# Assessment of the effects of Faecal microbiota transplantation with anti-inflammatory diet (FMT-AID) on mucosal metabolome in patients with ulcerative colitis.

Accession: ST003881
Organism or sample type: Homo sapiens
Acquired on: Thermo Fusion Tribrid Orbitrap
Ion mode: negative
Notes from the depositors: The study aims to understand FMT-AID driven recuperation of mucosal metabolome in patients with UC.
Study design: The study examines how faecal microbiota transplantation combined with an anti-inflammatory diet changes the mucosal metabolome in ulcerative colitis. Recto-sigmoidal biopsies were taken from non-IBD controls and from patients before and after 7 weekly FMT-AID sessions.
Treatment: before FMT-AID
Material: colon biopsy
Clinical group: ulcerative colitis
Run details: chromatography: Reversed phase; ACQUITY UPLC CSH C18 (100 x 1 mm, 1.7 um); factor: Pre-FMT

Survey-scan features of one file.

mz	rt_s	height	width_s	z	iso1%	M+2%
136.9176	75	1.8e4	25	-	-	-
318.9967	75	1.7e4	23	-	-	-
212.8870	75	1.7e4	37	-	-	-
500.1262	75	1.4e4	7	-	-	-
251.8631	75	1.1e4	11	-	-	-
223.8316	77	6.1e4	34	-	-	-
307.0480	77	4.3e4	18	-	-	-
321.8086	77	3.6e4	21	-	-	-
287.0523	77	2.4e4	39	-	-	-
333.8953	77	2.0e4	30	-	-	-
194.9519	77	1.8e4	9	-	-	-
297.9186	77	1.5e4	19	-	-	-
365.8168	77	1.5e4	18	-	-	-
211.8940	77	1.4e4	21	-	-	-
270.8675	77	1.4e4	16	-	-	-
151.8741	77	1.2e4	18	-	-	-
408.9557	77	1.2e4	7	-	-	-
504.0526	77	1.1e4	7	-	-	-
306.0516	77	1.1e4	12	-	-	-
159.8600	77	1.1e4	9	-	-	-
198.9179	79	6.3e4	25	-	-	-
381.8118	79	6.2e4	14	-	-	-
319.8115	79	5.4e4	37	-	-	-
268.8704	79	3.9e4	23	-	-	-
89.0336	79	3.6e4	18	-	-	-
89.0259	79	3.4e4	20	-	-	-
275.8896	79	2.0e4	23	-	-	-
383.8089	79	1.9e4	12	-	-	-
194.9278	79	1.8e4	7	-	-	-
428.8474	79	1.7e4	11	-	-	-
260.9251	79	1.5e4	18	-	-	-
194.9872	79	1.4e4	12	-	-	-
298.0183	79	9.6e3	11	-	-	-
412.8825	81	8.6e4	12	-	-	-
226.0124	81	6.9e4	11	-	-	-
252.9054	81	5.8e4	21	-	-	-
208.9833	81	5.0e4	20	-	-	-
261.8054	81	4.3e4	32	-	-	-
336.8876	81	3.4e4	19	-	-	-
330.8705	81	2.9e4	19	-	-	-
154.8687	81	2.8e4	32	-	-	-
254.9024	81	2.2e4	19	-	-	-
310.9788	81	2.0e4	33	-	-	-
314.8963	81	1.7e4	19	-	-	-
294.9278	81	1.5e4	9	-	-	-
552.9537	81	1.4e4	7	-	-	-
510.8595	81	1.4e4	7	-	-	-
232.9395	81	1.4e4	7	-	-	-
386.9739	81	1.4e4	7	-	-	-
394.9915	81	1.3e4	14	-	-	-
286.8432	81	1.3e4	14	-	-	-
101.9336	81	1.2e4	12	-	-	-
225.8287	81	1.1e4	16	-	-	-
270.9539	81	1.1e4	14	-	-	-
255.8162	81	9.9e3	9	-	-	-
379.9849	81	8.4e3	11	-	-	-
96.9713	82	4.2e4	9	-	-	-
96.9718	82	1.8e4	9	-	-	-
283.8349	82	1.8e4	18	-	-	-
278.8992	82	1.6e4	21	-	-	-
434.8643	82	1.6e4	11	-	-	-
172.9857	82	1.5e4	16	-	-	-
284.8428	82	1.3e4	11	-	-	-
484.9873	82	1.3e4	7	-	-	-
194.9007	82	1.2e4	18	-	-	-
188.8660	82	1.2e4	20	-	-	-
403.7938	82	1.2e4	7	-	-	-
357.0124	82	9.7e3	7	-	-	-
316.8539	82	9.6e3	9	-	-	-
492.9238	82	9.2e3	11	-	-	-
171.8320	82	8.8e3	14	-	-	-
156.9252	84	1.1e5	28	-	-	-
221.8345	84	9.3e4	27	-	-	-
160.9355	84	5.8e4	21	-	-	-
274.8873	84	2.7e4	23	-	-	-
126.9049	84	2.1e4	25	-	-	-
445.8878	84	1.9e4	34	-	-	-
132.8678	84	1.2e4	16	-	-	-
498.9404	84	1.1e4	9	-	-	-
186.8656	84	8.2e3	11	-	-	-
378.9815	86	1.2e5	42	-	-	-
216.8989	86	3.6e4	32	-	-	-
231.8633	86	3.1e4	20	-	-	-
216.9191	86	2.9e4	23	-	-	-
197.8015	86	1.9e4	16	-	-	-
241.8922	86	1.7e4	14	-	-	-
159.9391	86	1.5e4	18	-	-	-
359.8795	86	1.4e4	28	-	-	-
408.9921	86	1.3e4	23	-	-	-
361.8766	86	1.3e4	23	-	-	-
218.8960	86	1.2e4	21	-	-	-
198.8883	86	9.6e3	25	-	-	-
164.9570	88	5.5e4	18	-	-	-
272.0179	88	1.5e4	7	-	-	-
226.9277	88	1.3e4	23	-	-	-
293.0661	88	1.2e4	7	-	-	-
181.9472	88	1.1e4	9	-	-	-
436.9404	88	9.8e3	9	-	-	-
288.9499	88	9.2e3	9	-	-	-
146.9830	89	9.0e4	11	-	-	-
